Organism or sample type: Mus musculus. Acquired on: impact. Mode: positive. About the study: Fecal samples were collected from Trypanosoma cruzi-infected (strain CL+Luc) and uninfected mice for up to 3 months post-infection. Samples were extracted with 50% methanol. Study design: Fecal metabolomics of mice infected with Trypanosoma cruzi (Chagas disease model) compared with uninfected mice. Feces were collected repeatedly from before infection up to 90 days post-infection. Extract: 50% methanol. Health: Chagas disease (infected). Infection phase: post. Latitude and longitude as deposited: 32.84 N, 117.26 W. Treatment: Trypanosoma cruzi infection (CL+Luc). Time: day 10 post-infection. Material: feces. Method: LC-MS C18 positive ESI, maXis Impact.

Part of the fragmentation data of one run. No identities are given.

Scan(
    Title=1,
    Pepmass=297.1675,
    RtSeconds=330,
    m_z=np.array([105.077, 115.013, 121.108, 123.050, 124.055, 149.065, 149.139, 153.073, 154.082, 160.064, 173.052, 173.090, 174.096, 191.062, 203.117, 209.074, 232.135, 249.104]),
    y=np.array([7, 8, 9, 100, 13, 8, 7, 16, 18, 6, 7, 7, 32, 11, 37, 14, 10, 10])
)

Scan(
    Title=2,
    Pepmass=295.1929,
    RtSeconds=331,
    m_z=np.array([95.091, 105.076, 107.091, 123.050, 124.053, 134.065, 137.062, 147.124, 154.077, 163.083, 174.097, 190.098, 203.116, 209.071, 215.125, 224.130, 232.140, 233.134]),
    y=np.array([11, 13, 14, 100, 14, 10, 9, 13, 12, 9, 21, 10, 31, 10, 21, 39, 10, 12])
)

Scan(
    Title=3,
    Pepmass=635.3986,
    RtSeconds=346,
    m_z=np.array([246.041, 536.238, 563.379, 564.381, 565.385, 635.399]),
    y=np.array([1, 1, 24, 8, 1, 100])
)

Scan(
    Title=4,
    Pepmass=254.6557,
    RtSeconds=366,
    m_z=np.array([79.062, 93.077, 95.092, 105.077, 107.093, 109.107, 119.091, 130.053, 137.060, 143.060, 147.123, 170.083, 177.090, 184.098, 193.043, 197.108, 217.079, 225.138]),
    y=np.array([40, 52, 51, 55, 72, 42, 38, 35, 55, 51, 41, 63, 62, 45, 35, 44, 44, 100])
)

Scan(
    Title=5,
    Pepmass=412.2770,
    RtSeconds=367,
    m_z=np.array([95.092, 107.091, 121.107, 133.107, 135.123, 147.123, 149.139, 161.139, 175.154, 195.143, 215.184, 221.157, 247.174, 261.190, 275.206, 357.282, 358.286, 395.228]),
    y=np.array([13, 9, 9, 7, 14, 11, 13, 14, 10, 13, 12, 9, 9, 7, 8, 100, 26, 11])
)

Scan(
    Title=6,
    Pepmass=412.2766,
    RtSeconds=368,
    m_z=np.array([95.092, 107.092, 109.108, 119.091, 133.108, 135.123, 147.122, 149.138, 161.138, 163.154, 175.153, 215.184, 221.157, 247.174, 275.204, 357.282, 358.285, 395.227]),
    y=np.array([9, 9, 9, 9, 10, 13, 17, 13, 14, 8, 11, 12, 9, 12, 10, 100, 30, 13])
)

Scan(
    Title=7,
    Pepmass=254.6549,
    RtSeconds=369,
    m_z=np.array([81.077, 91.062, 93.077, 95.092, 105.076, 107.092, 109.108, 119.092, 121.107, 130.052, 143.061, 150.068, 170.084, 177.090, 203.063, 217.080, 225.136, 253.115]),
    y=np.array([53, 58, 68, 68, 82, 75, 53, 62, 44, 70, 46, 45, 78, 79, 64, 62, 100, 60])
)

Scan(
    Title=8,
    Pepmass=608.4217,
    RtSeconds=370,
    m_z=np.array([161.138, 195.142, 215.184, 247.173, 275.204, 339.271, 357.282, 358.285, 359.287, 412.274, 431.249, 432.251, 447.243, 448.246, 449.259, 450.263, 467.268, 468.273]),
    y=np.array([3, 4, 4, 4, 3, 4, 100, 27, 4, 3, 16, 5, 11, 3, 46, 15, 21, 7])
)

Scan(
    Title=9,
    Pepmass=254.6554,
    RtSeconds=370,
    m_z=np.array([81.078, 91.062, 93.077, 95.092, 105.076, 107.092, 109.107, 119.092, 130.052, 143.061, 170.083, 175.034, 177.091, 184.099, 193.042, 203.063, 217.079, 225.137]),
    y=np.array([52, 43, 75, 51, 53, 100, 65, 53, 51, 45, 91, 40, 59, 45, 55, 50, 59, 74])
)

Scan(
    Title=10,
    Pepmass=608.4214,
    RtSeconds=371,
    m_z=np.array([215.185, 221.158, 247.174, 261.187, 275.203, 339.272, 357.282, 358.285, 359.290, 413.239, 431.249, 432.249, 447.244, 449.260, 450.262, 465.255, 467.269, 468.275]),
    y=np.array([4, 3, 4, 4, 4, 5, 100, 27, 4, 3, 15, 4, 10, 45, 12, 4, 22, 6])
)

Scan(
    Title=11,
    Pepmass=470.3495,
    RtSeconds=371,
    m_z=np.array([85.036, 95.093, 107.091, 109.108, 121.107, 133.107, 135.122, 144.107, 147.122, 149.138, 159.122, 259.210, 277.220, 278.223, 361.240, 379.251, 449.262, 470.350]),
    y=np.array([28, 6, 5, 5, 14, 8, 11, 8, 6, 6, 5, 8, 29, 11, 12, 9, 5, 100])
)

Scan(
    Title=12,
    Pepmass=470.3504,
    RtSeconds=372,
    m_z=np.array([85.036, 95.092, 107.091, 121.107, 133.107, 135.123, 144.107, 149.137, 161.138, 165.134, 259.208, 277.220, 278.223, 361.241, 379.249, 380.256, 449.260, 470.350]),
    y=np.array([38, 6, 5, 15, 7, 17, 12, 8, 8, 5, 8, 34, 9, 8, 10, 5, 5, 100])
)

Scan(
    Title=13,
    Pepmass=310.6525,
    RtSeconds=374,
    m_z=np.array([93.077, 107.092, 119.092, 123.050, 133.107, 159.123, 186.029, 202.023, 220.034, 222.049, 238.044, 239.187, 240.057, 248.027, 266.038, 267.040, 284.045, 293.215]),
    y=np.array([10, 11, 10, 79, 10, 17, 11, 16, 20, 26, 33, 13, 28, 33, 100, 11, 21, 10])
)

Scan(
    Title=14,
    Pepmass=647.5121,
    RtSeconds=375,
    m_z=np.array([81.077, 95.093, 109.109, 121.107, 123.123, 135.122, 147.122, 161.139, 209.158, 243.215, 261.225, 262.227, 279.237, 280.241, 297.246, 298.250, 315.255, 357.283]),
    y=np.array([4, 5, 7, 3, 5, 4, 3, 6, 4, 5, 22, 5, 100, 17, 26, 9, 3, 4])
)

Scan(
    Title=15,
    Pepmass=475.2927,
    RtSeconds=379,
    m_z=np.array([109.107, 131.077, 159.124, 161.138, 165.098, 306.283, 307.285, 413.240, 431.253, 439.283, 439.778, 440.286, 449.260, 450.264, 467.269, 473.324, 473.363, 475.292]),
    y=np.array([8, 10, 6, 7, 11, 86, 10, 17, 20, 23, 10, 6, 39, 11, 16, 12, 7, 100])
)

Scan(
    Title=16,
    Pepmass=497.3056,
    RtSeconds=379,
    m_z=np.array([104.110, 107.094, 131.075, 165.097, 184.078, 195.010, 327.195, 333.248, 335.194, 349.207, 353.198, 367.217, 385.227, 449.258, 461.295, 461.794, 495.311, 497.306]),
    y=np.array([6, 6, 7, 6, 10, 6, 8, 10, 7, 6, 8, 21, 9, 9, 34, 15, 100, 93])
)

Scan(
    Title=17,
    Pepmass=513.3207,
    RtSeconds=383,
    m_z=np.array([124.045, 145.105, 221.160, 395.260, 413.225, 415.284, 431.251, 449.263, 460.210, 467.271, 493.290, 495.313, 510.293, 511.259, 511.304, 513.322]),
    y=np.array([1, 1, 1, 1, 2, 2, 1, 3, 1, 2, 4, 1, 2, 2, 19, 100])
)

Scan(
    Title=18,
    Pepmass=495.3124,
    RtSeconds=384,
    m_z=np.array([95.092, 123.051, 165.097, 184.077, 191.112, 327.197, 328.202, 335.191, 353.206, 355.192, 367.216, 411.254, 412.256, 461.289, 461.795, 477.298, 493.306, 495.311]),
    y=np.array([2, 2, 6, 4, 2, 5, 2, 2, 3, 4, 3, 12, 3, 3, 2, 2, 2, 100])
)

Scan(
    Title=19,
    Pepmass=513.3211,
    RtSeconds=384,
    m_z=np.array([109.107, 124.047, 133.107, 161.139, 184.079, 337.210, 415.280, 431.249, 449.262, 467.271, 473.196, 489.290, 493.298, 494.298, 510.292, 511.221, 511.305, 513.322]),
    y=np.array([2, 1, 2, 1, 4, 2, 2, 1, 5, 2, 2, 2, 5, 2, 2, 1, 38, 100])
)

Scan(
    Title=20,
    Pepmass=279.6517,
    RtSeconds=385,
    m_z=np.array([86.104, 104.114, 112.998, 118.927, 125.006, 131.007, 136.938, 139.037, 149.020, 154.948, 162.953, 172.958, 180.963, 184.078, 190.967, 198.971, 216.982, 228.985]),
    y=np.array([14, 41, 28, 8, 21, 22, 17, 9, 13, 23, 10, 21, 26, 100, 22, 16, 31, 14])
)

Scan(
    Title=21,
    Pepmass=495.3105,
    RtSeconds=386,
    m_z=np.array([165.096, 184.077, 222.135, 327.194, 328.197, 333.238, 335.217, 353.202, 355.193, 356.200, 385.231, 411.251, 412.261, 413.244, 449.263, 477.299, 478.314, 495.310]),
    y=np.array([3, 3, 1, 6, 3, 1, 1, 1, 3, 1, 2, 11, 3, 1, 2, 3, 2, 100])
)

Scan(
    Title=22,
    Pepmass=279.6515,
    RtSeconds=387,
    m_z=np.array([104.114, 112.997, 118.926, 125.005, 131.008, 136.937, 139.035, 149.020, 154.948, 162.952, 172.958, 180.963, 184.078, 190.967, 198.972, 216.984, 228.982, 240.104]),
    y=np.array([61, 18, 10, 23, 20, 22, 10, 15, 16, 15, 23, 26, 100, 15, 20, 29, 21, 10])
)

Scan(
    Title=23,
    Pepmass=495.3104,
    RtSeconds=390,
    m_z=np.array([125.005, 131.076, 137.065, 147.122, 165.096, 184.078, 185.082, 222.133, 284.242, 327.199, 328.195, 335.218, 353.206, 367.223, 411.256, 449.256, 493.291, 495.309]),
    y=np.array([5, 4, 4, 4, 8, 79, 4, 12, 4, 8, 4, 4, 4, 4, 13, 4, 6, 100])
)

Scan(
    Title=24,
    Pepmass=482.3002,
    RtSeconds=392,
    m_z=np.array([131.077, 135.123, 165.095, 184.076, 194.113, 201.101, 230.119, 269.158, 301.221, 308.300, 309.300, 411.329, 437.269, 438.268, 446.290, 446.791, 479.288, 482.298]),
    y=np.array([11, 5, 5, 11, 6, 7, 5, 5, 5, 61, 13, 5, 16, 7, 36, 23, 6, 100])
)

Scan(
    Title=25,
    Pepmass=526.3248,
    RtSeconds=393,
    m_z=np.array([121.108, 131.077, 132.108, 142.034, 165.098, 174.100, 181.088, 201.099, 223.134, 230.123, 259.141, 429.220, 490.315, 490.817, 491.319, 523.333, 524.300, 526.326]),
    y=np.array([2, 8, 2, 3, 2, 2, 2, 4, 2, 2, 2, 2, 31, 21, 3, 2, 2, 100])
)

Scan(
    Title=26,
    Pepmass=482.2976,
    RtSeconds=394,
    m_z=np.array([117.097, 131.076, 145.078, 147.122, 175.098, 181.089, 201.099, 308.299, 309.303, 351.260, 385.221, 411.326, 437.266, 446.289, 446.791, 447.290, 482.297]),
    y=np.array([4, 9, 3, 4, 3, 3, 5, 100, 25, 4, 4, 3, 6, 13, 14, 9, 99])
)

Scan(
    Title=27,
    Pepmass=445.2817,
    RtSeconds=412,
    m_z=np.array([95.092, 107.092, 109.108, 121.107, 123.123, 135.124, 149.139, 161.139, 165.096, 181.085, 191.111, 201.102, 223.132, 230.122, 409.271, 409.769, 425.342, 445.282]),
    y=np.array([10, 10, 12, 8, 11, 15, 10, 8, 20, 11, 8, 21, 14, 14, 32, 14, 18, 100])
)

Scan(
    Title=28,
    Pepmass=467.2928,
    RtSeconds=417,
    m_z=np.array([137.064, 292.307, 355.219, 431.278, 438.290, 464.283, 465.301, 467.293]),
    y=np.array([4, 5, 6, 3, 4, 3, 7, 100])
)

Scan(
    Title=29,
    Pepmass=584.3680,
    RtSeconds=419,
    m_z=np.array([103.083, 109.107, 117.099, 131.076, 141.022, 181.080, 194.111, 201.100, 230.120, 259.144, 491.271, 517.316, 548.356, 548.857, 549.360, 549.859, 551.342, 584.366]),
    y=np.array([2, 2, 2, 15, 2, 1, 1, 3, 2, 2, 2, 2, 28, 20, 6, 2, 1, 100])
)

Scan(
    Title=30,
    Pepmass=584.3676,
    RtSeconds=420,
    m_z=np.array([117.098, 131.076, 132.079, 141.023, 181.089, 201.101, 230.123, 259.137, 288.161, 491.263, 519.332, 537.346, 548.356, 548.860, 549.361, 549.859, 581.449, 584.366]),
    y=np.array([3, 11, 1, 2, 1, 3, 3, 1, 2, 1, 1, 1, 25, 14, 8, 2, 1, 100])
)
